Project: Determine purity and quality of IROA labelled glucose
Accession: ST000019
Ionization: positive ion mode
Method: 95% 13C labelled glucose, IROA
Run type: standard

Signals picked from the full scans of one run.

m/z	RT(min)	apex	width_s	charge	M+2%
117.028	10.67	1.6e5	3	-	-
154.551	10.67	1.6e5	4	-	-
147.031	10.69	2.1e6	368	-	-
99.014	10.69	4.5e5	12	-	-
165.983	10.69	2.5e5	371	-	-
240.196	10.69	1.9e5	23	-	-
122.060	10.69	2.0e6	6	-	-
152.995	10.69	4.6e5	397	-	-
151.064	10.69	2.3e5	11	-	-
88.510	10.69	2.0e5	31	-	-
166.991	10.69	1.8e5	43	-	-
89.507	10.70	2.3e6	15	-	-
104.031	10.70	6.8e5	268	-	-
95.044	10.70	3.9e5	75	-	-
115.522	10.70	2.7e5	48	-	-
114.017	10.70	2.5e5	41	-	-
100.033	10.70	1.6e5	12	-	-
114.559	10.70	1.6e5	10	-	-
124.544	10.70	4.0e5	149	-	-
94.046	10.71	2.0e6	375	-	-
151.064	10.71	2.6e5	5	-	-
166.062	10.71	1.6e5	7	-	-
146.062	10.71	2.5e5	4	-	-
146.039	10.73	4.8e5	133	-	-
115.016	10.73	1.7e5	11	-	-
165.994	10.73	4.3e5	70	-	-
172.170	10.73	1.6e5	6	-	-
181.122	10.73	1.6e5	13	-	-
158.986	10.74	1.5e5	4	-	-
97.992	10.74	1.0e6	358	-	-
146.061	10.74	2.2e5	6	-	-
171.035	10.75	4.6e5	77	-	-
129.055	10.75	4.5e5	2	-	-
165.557	10.76	8.8e5	416	-	-
102.031	10.76	1.9e5	23	-	-
684.204	10.76	1.8e5	38	-	-
151.064	10.77	2.3e5	5	-	-
227.086	10.77	1.8e5	15	-	-
102.533	10.78	4.2e5	138	-	-
122.060	10.79	1.6e6	4	-	-
102.038	10.79	2.1e5	13	-	-
152.128	10.79	1.5e5	12	-	-
151.064	10.80	2.8e5	6	-	-
151.089	10.81	1.8e5	10	-	-
144.043	10.81	1.9e5	42	-	-
184.486	10.81	1.6e5	6	-	-
99.014	10.82	4.3e5	2	-	-
151.078	10.83	1.7e5	10	-	-
103.039	10.83	1.6e5	5	-	-
85.102	10.83	1.6e5	8	-	-
88.510	10.84	1.6e5	16	-	-
153.547	10.84	8.6e5	571	-	-
146.062	10.84	2.9e5	6	-	-
88.023	10.86	1.8e5	13	-	-
89.507	10.86	1.9e6	4	-	-
123.041	10.86	6.3e5	410	-	-
136.105	10.86	1.6e5	29	-	-
91.025	10.86	1.5e5	4	-	-
151.064	10.87	2.3e5	8	-	-
82.023	10.88	3.0e5	90	-	-
90.009	10.90	1.6e5	6	-	-
77.999	10.91	2.5e5	65	-	-
151.089	10.91	1.9e5	4	-	-
124.531	10.91	1.6e5	11	-	-
89.507	10.93	2.0e6	1	-	-
133.064	10.93	2.7e5	213	-	-
190.979	10.93	2.2e5	43	-	-
186.009	10.93	1.5e5	11	-	-
221.074	10.93	1.5e5	6	-	-
213.435	10.94	1.5e5	12	-	-
89.507	10.94	1.7e6	2	-	-
103.039	10.94	1.9e5	5	-	-
151.064	10.95	2.1e5	11	-	-
116.524	10.95	1.5e5	5	-	-
146.062	10.96	2.3e5	3	-	-
129.055	10.97	5.2e5	12	-	-
103.039	10.98	1.7e5	2	-	-
89.507	10.98	1.8e6	1	-	-
178.159	10.98	3.1e5	18	-	-
151.064	10.98	2.9e5	6	-	-
99.014	10.99	4.7e5	7	-	-
94.547	10.99	2.2e5	90	-	-
103.039	11.00	1.6e5	2	-	-
124.039	11.00	1.5e5	19	-	-
89.507	11.01	1.7e6	2	-	-
146.062	11.01	2.7e5	3	-	-
163.054	11.02	1.5e5	3	-	-
223.013	11.02	3.3e5	69	-	-
213.435	11.02	1.7e5	5	-	-
90.009	11.03	1.6e5	4	-	-
197.059	11.03	1.6e5	4	-	-
143.549	11.05	2.9e5	22	-	-
169.998	11.05	1.5e5	22	-	-
89.507	11.06	1.7e6	3	-	-
83.536	11.06	1.5e5	7	-	-
151.051	11.06	2.2e5	27	-	-
144.025	11.06	1.8e5	36	-	-
151.064	11.07	2.8e5	4	-	-
96.081	11.07	1.7e5	82	-	-
146.063	11.09	2.9e5	5	-	-
